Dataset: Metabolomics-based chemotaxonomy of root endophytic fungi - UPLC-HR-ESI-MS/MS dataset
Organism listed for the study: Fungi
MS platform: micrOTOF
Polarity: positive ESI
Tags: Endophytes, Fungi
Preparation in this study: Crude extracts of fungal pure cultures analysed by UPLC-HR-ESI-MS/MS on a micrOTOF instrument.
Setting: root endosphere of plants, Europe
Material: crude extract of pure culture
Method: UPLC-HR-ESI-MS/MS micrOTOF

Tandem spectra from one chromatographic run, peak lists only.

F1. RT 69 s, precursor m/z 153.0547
126.844 / 100; 127.138 / 97

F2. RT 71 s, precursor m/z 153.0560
95.043 / 19; 95.050 / 67; 95.056 / 100; 95.062 / 71; 95.068 / 31;
95.074 / 16; 105.026 / 37; 105.033 / 76; 105.039 / 67; 105.046 / 34;
105.052 / 14

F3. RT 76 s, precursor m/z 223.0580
95.093 / 26; 95.099 / 72; 95.105 / 90; 95.112 / 57; 95.118 / 29;
98.959 / 56; 98.965 / 69; 98.972 / 39; 100.934 / 39; 100.940 / 61;
100.946 / 43; 103.037 / 100; 105.072 / 46; 107.001 / 37; 107.021 / 28;
107.047 / 53; 123.829 / 30; 136.945 / 54; 153.052 / 68; 157.995 / 73;
180.114 / 55

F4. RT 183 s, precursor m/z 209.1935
107.014 / 100; 138.114 / 89; 153.052 / 9; 179.016 / 34; 180.020 / 40

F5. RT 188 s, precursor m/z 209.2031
101.004 / 28; 101.010 / 79; 101.017 / 100; 101.023 / 62; 101.029 / 27;
101.036 / 17; 103.050 / 92; 106.044 / 42; 111.985 / 65; 139.004 / 56

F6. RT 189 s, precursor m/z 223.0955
108.055 / 91; 117.978 / 100

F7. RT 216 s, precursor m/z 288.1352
108.061 / 73; 129.071 / 26; 141.131 / 17; 144.074 / 74; 145.082 / 62;
150.089 / 57; 159.106 / 47; 270.211 / 100

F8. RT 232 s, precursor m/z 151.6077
106.077 / 100; 124.049 / 90

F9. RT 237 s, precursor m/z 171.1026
97.066 / 32; 97.073 / 86; 97.079 / 100; 97.085 / 61; 97.091 / 26;
97.098 / 17; 107.093 / 89; 107.106 / 76; 109.081 / 52

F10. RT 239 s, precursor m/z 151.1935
95.838 / 46; 95.844 / 100; 95.850 / 92; 95.856 / 42

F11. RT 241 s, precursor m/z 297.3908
105.072 / 41; 107.080 / 71; 113.963 / 66; 115.037 / 75; 119.042 / 45;
123.011 / 64; 133.092 / 56; 142.121 / 73; 151.071 / 69; 161.043 / 80;
161.067 / 86; 162.068 / 60; 168.123 / 55; 177.101 / 75; 179.050 / 69;
195.100 / 62; 203.048 / 68; 207.031 / 71; 267.088 / 100

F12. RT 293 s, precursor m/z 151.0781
104.097 / 100

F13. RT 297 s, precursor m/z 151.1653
103.263 / 100

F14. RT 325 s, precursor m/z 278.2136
96.087 / 15; 96.093 / 52; 96.099 / 71; 96.105 / 44; 96.111 / 19;
135.995 / 15; 149.025 / 19; 166.128 / 55; 190.049 / 100; 201.053 / 71;
260.189 / 76; 260.220 / 50

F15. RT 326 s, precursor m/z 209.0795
97.048 / 18; 97.054 / 69; 97.060 / 100; 97.066 / 66; 97.073 / 28;
97.079 / 15; 97.085 / 8; 124.991 / 13; 178.999 / 25; 179.007 / 67;
179.016 / 80; 179.024 / 43; 179.033 / 20; 179.041 / 15; 179.050 / 8

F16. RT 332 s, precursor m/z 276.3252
95.081 / 35; 95.087 / 72; 95.093 / 66; 95.099 / 35; 120.084 / 100;
133.078 / 30; 135.078 / 79; 136.952 / 48; 140.039 / 72; 184.073 / 63;
184.108 / 60; 258.226 / 60

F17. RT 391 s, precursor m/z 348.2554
105.046 / 44; 149.025 / 74; 150.112 / 69; 184.185 / 60; 186.121 / 73;
197.092 / 86; 209.101 / 99; 217.121 / 55; 222.953 / 57; 226.131 / 48;
226.227 / 65; 228.046 / 100; 275.130 / 74; 276.100 / 79; 283.184 / 92;
287.087 / 55; 296.198 / 68; 301.953 / 68; 309.036 / 57; 328.147 / 70;
330.244 / 44; 346.163 / 70; 346.269 / 56

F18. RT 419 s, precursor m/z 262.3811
104.981 / 46; 110.078 / 75; 125.005 / 70; 148.049 / 59; 151.978 / 60;
170.138 / 61; 192.923 / 71; 193.056 / 100; 201.080 / 62; 206.118 / 95;
238.296 / 94; 242.194 / 65; 245.188 / 86

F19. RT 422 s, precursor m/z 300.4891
106.070 / 51; 109.107 / 92; 120.077 / 89; 122.055 / 81; 131.078 / 94;
146.055 / 49; 161.115 / 90; 162.068 / 94; 165.049 / 53; 172.074 / 51;
173.058 / 95; 174.121 / 85; 198.136 / 80; 205.071 / 91; 210.085 / 75;
223.104 / 100; 286.217 / 76

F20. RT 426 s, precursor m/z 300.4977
133.100 / 75; 148.111 / 99; 150.003 / 71; 158.162 / 60; 165.057 / 74;
182.054 / 82; 183.101 / 82; 189.096 / 72; 196.077 / 53; 205.854 / 68;
286.217 / 100; 298.246 / 88

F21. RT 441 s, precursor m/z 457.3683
113.083 / 74; 151.071 / 49; 158.162 / 86; 189.096 / 64; 221.069 / 73;
231.086 / 100; 249.062 / 93; 249.092 / 100; 251.162 / 55; 277.114 / 50;
289.125 / 64; 311.161 / 95; 318.259 / 60; 320.165 / 50; 324.247 / 51;
342.345 / 66; 380.201 / 45; 395.043 / 60; 439.142 / 60

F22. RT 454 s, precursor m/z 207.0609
99.048 / 32; 99.054 / 83; 99.060 / 100; 99.066 / 64; 99.073 / 25;
104.987 / 25; 105.039 / 83; 106.037 / 66; 107.027 / 40; 131.027 / 58;
146.032 / 91; 147.023 / 71; 163.040 / 98; 193.038 / 32

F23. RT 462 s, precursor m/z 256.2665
100.080 / 16; 100.087 / 19; 114.982 / 92; 140.152 / 100; 185.983 / 95;
189.088 / 61

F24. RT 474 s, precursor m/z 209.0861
103.037 / 69; 117.991 / 25; 129.960 / 90; 132.069 / 36; 135.056 / 100;
146.078 / 74; 147.039 / 90; 149.025 / 70; 154.076 / 56; 164.047 / 62

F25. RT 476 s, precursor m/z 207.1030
106.994 / 30; 109.991 / 20; 121.054 / 53; 134.047 / 100; 146.070 / 47;
149.064 / 61; 177.025 / 63; 191.023 / 86

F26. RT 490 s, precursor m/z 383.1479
142.083 / 100; 163.137 / 71; 184.134 / 78; 195.064 / 62; 221.088 / 48;
291.116 / 71; 342.227 / 77; 351.846 / 30; 381.180 / 85

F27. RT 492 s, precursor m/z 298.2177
118.019 / 59; 128.070 / 64; 132.098 / 55; 137.019 / 70; 143.069 / 47;
155.070 / 100; 170.105 / 63; 182.114 / 72; 183.084 / 53; 183.127 / 53;
185.092 / 55; 196.130 / 64; 210.122 / 62; 211.127 / 71; 216.140 / 40;
243.154 / 49; 282.148 / 71

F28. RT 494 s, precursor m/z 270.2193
142.060 / 100; 149.071 / 37; 161.164 / 44; 183.127 / 21; 190.058 / 67;
209.120 / 58

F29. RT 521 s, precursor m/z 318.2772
165.106 / 53; 226.170 / 74; 236.154 / 61; 268.314 / 14; 275.172 / 18;
279.063 / 52; 300.256 / 100; 303.124 / 31

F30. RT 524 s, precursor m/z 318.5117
102.130 / 53; 105.033 / 57; 139.071 / 63; 144.081 / 63; 165.065 / 92;
170.221 / 89; 179.995 / 100; 188.163 / 74; 226.170 / 32; 241.167 / 71;
254.991 / 76; 300.256 / 37
